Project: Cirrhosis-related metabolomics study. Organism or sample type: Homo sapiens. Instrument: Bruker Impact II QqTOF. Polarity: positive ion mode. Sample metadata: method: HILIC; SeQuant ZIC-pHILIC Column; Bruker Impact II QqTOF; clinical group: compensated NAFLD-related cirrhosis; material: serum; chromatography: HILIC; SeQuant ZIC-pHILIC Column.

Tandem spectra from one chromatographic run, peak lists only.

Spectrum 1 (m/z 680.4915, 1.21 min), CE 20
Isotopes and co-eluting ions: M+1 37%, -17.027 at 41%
607.3980 19
608.3903 8
663.4640 100
664.4677 42
665.4679 13

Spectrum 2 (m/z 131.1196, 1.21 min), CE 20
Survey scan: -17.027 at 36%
84.0847 40
86.0992 100

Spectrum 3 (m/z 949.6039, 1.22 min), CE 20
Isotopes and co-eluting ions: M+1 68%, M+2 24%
419.2435 15
473.9629 4
475.3062 100
476.3086 22
477.3116 4
949.5984 29

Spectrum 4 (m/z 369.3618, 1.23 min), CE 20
369.3567 100

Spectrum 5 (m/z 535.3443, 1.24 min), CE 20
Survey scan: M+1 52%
363.1773 37
419.2412 47
475.3032 100
476.3117 30

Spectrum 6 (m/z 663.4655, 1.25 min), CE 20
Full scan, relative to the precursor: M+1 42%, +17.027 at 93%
551.3405 50
607.3962 56
663.4670 100

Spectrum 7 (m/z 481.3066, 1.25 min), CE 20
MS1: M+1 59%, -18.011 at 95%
365.3265 58
463.2970 100

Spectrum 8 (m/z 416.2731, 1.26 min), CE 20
89.0626 56
119.0894 100
319.2899 98

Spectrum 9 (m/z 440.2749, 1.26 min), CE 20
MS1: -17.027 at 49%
113.1368 71
198.9984 100

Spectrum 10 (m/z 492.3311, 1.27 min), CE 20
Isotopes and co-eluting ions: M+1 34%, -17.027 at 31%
307.1160 8
363.1787 71
364.1815 14
419.2414 54
420.2455 15
475.3048 100
476.3076 29
477.3116 5

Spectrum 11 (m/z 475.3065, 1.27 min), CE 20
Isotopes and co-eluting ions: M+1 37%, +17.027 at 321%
307.1176 26
363.1787 100
364.1834 31
391.2121 13
419.2412 49
420.2439 17
461.2896 19
475.3040 77

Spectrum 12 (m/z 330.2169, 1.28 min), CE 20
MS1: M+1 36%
91.0576 100

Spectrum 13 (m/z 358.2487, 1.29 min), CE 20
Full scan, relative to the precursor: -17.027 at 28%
163.0796 100

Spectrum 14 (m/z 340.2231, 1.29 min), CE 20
338.3451 100

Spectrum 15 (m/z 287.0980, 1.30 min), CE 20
153.0232 100

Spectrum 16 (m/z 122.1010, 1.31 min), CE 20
122.1002 100

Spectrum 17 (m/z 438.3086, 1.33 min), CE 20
71.0886 28
155.0152 100
421.2768 66

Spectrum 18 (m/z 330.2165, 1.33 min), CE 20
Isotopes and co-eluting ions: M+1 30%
91.0579 100
149.0250 68

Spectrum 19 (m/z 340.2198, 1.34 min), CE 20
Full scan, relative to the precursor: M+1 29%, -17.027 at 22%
136.9946 100

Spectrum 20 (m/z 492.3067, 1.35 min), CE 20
307.1163 8
363.1789 69
364.1838 15
419.2415 51
420.2444 14
475.3043 100
476.3077 31
477.3128 5

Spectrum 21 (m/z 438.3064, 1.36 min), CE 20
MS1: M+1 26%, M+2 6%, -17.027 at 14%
71.0884 17
81.0723 6
83.0888 8
85.1050 9
95.0890 15
97.1053 7
98.9876 13
109.1051 12
123.1207 6
135.1207 6
155.0154 100
156.0182 5
265.2581 17
267.2750 12
419.2630 26
420.2668 10
421.2789 83
422.2795 16

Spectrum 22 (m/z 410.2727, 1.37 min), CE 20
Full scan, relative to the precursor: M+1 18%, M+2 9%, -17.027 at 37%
71.0885 13
85.1046 9
95.0883 12
97.1041 8
98.9880 8
109.1056 12
126.0268 9
155.0152 85
239.2420 9
391.2133 8
393.2478 100
394.2509 21

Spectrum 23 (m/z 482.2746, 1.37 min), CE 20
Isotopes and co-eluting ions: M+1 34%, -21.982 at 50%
95.0895 48
98.9877 49
131.0887 53
155.0152 100
311.2453 74
465.2480 47
482.2733 46

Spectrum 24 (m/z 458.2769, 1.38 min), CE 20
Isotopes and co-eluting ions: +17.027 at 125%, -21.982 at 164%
155.0146 98
203.1838 39
269.2332 57
287.2427 100
363.3156 43
441.2478 86
442.2540 40

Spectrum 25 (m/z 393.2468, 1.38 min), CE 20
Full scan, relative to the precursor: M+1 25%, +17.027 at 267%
155.0147 100

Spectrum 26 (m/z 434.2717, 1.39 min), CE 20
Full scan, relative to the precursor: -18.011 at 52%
69.0726 4
71.0887 5
81.0740 9
83.0893 6
95.0888 14
97.1047 8
98.9875 14
109.1048 10
111.1204 5
119.0897 14
121.1050 7
123.1211 4
135.0855 5
135.1210 8
155.0151 100
247.2470 5
263.2426 11
265.2580 25
266.2605 5
267.2742 8
415.2184 4
417.2485 5
419.2634 63
420.2666 11
421.2786 29

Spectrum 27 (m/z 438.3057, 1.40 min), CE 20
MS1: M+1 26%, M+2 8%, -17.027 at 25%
71.0885 11
81.0733 6
83.0888 7
85.1049 5
95.0891 15
97.1049 9
98.9875 14
109.1048 9
111.1205 5
123.1206 5
135.1216 4
155.0151 100
265.2588 15
266.2630 4
267.2744 8
419.2632 27
420.2665 9
421.2779 66
422.2820 13

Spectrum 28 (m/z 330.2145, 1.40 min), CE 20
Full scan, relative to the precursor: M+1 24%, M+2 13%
91.0580 100

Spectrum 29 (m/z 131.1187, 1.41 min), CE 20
86.0990 100
89.0749 40

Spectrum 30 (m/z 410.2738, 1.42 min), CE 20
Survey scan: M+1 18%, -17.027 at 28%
71.0887 16
81.0729 5
83.0887 6
85.1044 10
95.0892 15
97.1047 5
98.9881 9
109.1047 7
155.0151 94
239.2421 14
393.2462 100
394.2496 17
395.2534 4

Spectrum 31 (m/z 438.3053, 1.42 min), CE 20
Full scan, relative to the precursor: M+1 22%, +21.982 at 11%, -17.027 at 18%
71.0884 10
81.0729 8
83.0889 5
85.1041 5
95.0888 12
97.1048 8
98.9878 11
109.1049 8
111.1207 5
123.1205 4
155.0150 100
265.2576 13
267.2741 8
419.2631 29
420.2673 9
421.2781 67
422.2822 15

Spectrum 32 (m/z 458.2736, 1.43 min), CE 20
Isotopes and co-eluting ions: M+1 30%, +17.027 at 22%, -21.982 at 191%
91.0571 15
93.0729 18
95.0890 24
98.9877 24
105.0745 17
107.0894 17
119.0895 20
121.1058 31
133.1057 26
147.1218 16
155.0150 89
189.1681 15
203.1841 22
269.2318 36
287.2430 85
288.2469 21
289.2591 32
441.2484 100
442.2527 28
443.2607 24
458.2715 21

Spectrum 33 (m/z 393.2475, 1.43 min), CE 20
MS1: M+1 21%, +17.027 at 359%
85.1047 14
97.1047 15
98.9876 38
155.0145 100
239.2419 16
393.2501 17

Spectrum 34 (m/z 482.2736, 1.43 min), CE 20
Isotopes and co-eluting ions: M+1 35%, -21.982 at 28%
90.0581 21
93.0737 26
95.0891 19
98.9876 21
119.0888 18
131.0912 25
133.1062 24
135.1213 19
155.0152 100
171.1219 19
187.1518 17
293.2328 20
311.2420 53
313.2572 18
465.2481 27
467.2596 18
482.2681 34

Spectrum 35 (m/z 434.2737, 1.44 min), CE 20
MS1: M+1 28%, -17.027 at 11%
69.0729 6
71.0886 4
81.0732 8
83.0884 8
95.0889 13
97.1046 7
98.9876 12
109.1045 10
111.1211 4
119.0894 8
121.1054 6
123.1210 4
155.0149 100
263.2421 12
265.2581 20
266.2617 5
417.2455 6
419.2626 55
420.2657 9
421.2775 25

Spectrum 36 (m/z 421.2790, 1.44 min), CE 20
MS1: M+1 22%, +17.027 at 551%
69.0726 13
83.0880 17
85.1046 9
97.1046 17
98.9878 23
155.0151 100
171.1434 14
407.2609 13

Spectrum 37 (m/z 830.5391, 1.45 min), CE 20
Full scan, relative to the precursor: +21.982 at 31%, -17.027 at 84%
155.0146 20
393.2458 94
394.2496 16
410.2727 100
411.2759 22
419.2613 58
420.2657 13
421.2788 63
422.2784 14
436.2901 59
437.2926 16
438.3030 50
439.3102 13
811.4951 12
812.5079 8
813.5132 13
814.5097 9

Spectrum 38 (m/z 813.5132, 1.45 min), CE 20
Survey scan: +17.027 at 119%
155.0146 36
393.2458 100
394.2498 27
410.2755 10
419.2621 47
420.2670 13
421.2790 78
422.2838 17
811.4998 16
813.5131 30

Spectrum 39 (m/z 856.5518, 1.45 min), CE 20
155.0166 14
417.2469 13
419.2610 79
420.2649 23
421.2775 78
422.2804 19
434.2715 22
436.2901 100
437.2931 18
438.3047 68
439.3103 20

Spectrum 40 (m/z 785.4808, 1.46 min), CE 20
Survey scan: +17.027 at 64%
155.0147 24
239.2437 7
393.2465 100
394.2514 21
785.4822 18

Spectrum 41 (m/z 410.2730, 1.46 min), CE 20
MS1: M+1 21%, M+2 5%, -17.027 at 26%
71.0884 14
81.0728 6
83.0886 7
85.1045 11
95.0888 12
97.1046 5
98.9876 12
109.1051 8
123.1213 4
155.0151 100
239.2419 12
393.2476 94
394.2502 18

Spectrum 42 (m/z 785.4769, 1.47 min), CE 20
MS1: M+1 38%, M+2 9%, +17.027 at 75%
155.0154 24
239.2426 8
393.2480 100
394.2521 18
785.4856 19

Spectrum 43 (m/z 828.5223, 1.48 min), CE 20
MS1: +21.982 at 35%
155.0149 22
263.2405 6
391.2280 7
393.2476 96
394.2496 20
408.2598 7
410.2736 100
411.2757 21
417.2460 14
419.2629 63
420.2657 15
421.2788 59
422.2818 17
434.2750 29
435.2733 9
436.2896 67
437.2943 17
438.3052 48
439.3068 11
811.5029 12
812.5085 6
813.5157 17
814.5216 6

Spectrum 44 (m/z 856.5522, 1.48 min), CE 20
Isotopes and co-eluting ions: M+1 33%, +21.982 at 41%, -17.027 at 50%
155.0147 21
419.2621 97
420.2704 33
421.2792 100
422.2823 14
434.2757 31
436.2908 86
437.2928 18
438.3038 89
439.3078 16

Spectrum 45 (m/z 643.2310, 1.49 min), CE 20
250.9929 100
393.2460 56
615.2205 37

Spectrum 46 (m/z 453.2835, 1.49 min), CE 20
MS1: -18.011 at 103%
155.0157 56
393.2475 100

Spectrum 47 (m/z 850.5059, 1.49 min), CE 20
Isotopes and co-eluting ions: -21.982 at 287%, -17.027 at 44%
155.0153 13
393.2452 23
410.2728 17
415.2193 13
417.2475 20
419.2634 33
434.2738 39
436.2903 50
441.2468 43
458.2733 100
459.2772 22
460.2878 20

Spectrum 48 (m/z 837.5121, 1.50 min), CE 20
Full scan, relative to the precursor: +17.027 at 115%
155.0144 49
265.2589 34
419.2644 97
421.2789 100

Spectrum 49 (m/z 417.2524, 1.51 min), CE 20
155.0153 100
171.1421 42

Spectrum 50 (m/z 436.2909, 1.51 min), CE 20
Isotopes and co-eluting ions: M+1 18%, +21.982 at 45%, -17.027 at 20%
71.0885 6
81.0733 6
83.0889 6
85.1044 4
95.0891 13
97.1047 8
98.9876 10
109.1051 8
121.1056 4
123.1210 5
155.0151 100
247.2475 5
263.2422 5
265.2582 13
267.2742 4
419.2637 33
420.2664 9
421.2796 47
422.2824 9

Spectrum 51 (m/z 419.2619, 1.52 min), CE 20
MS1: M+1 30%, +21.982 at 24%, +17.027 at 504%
69.0725 10
71.0881 8
83.0885 13
95.0898 11
97.1057 13
98.9881 22
109.1050 11
111.1200 11
155.0152 100
171.1432 16
405.2818 11
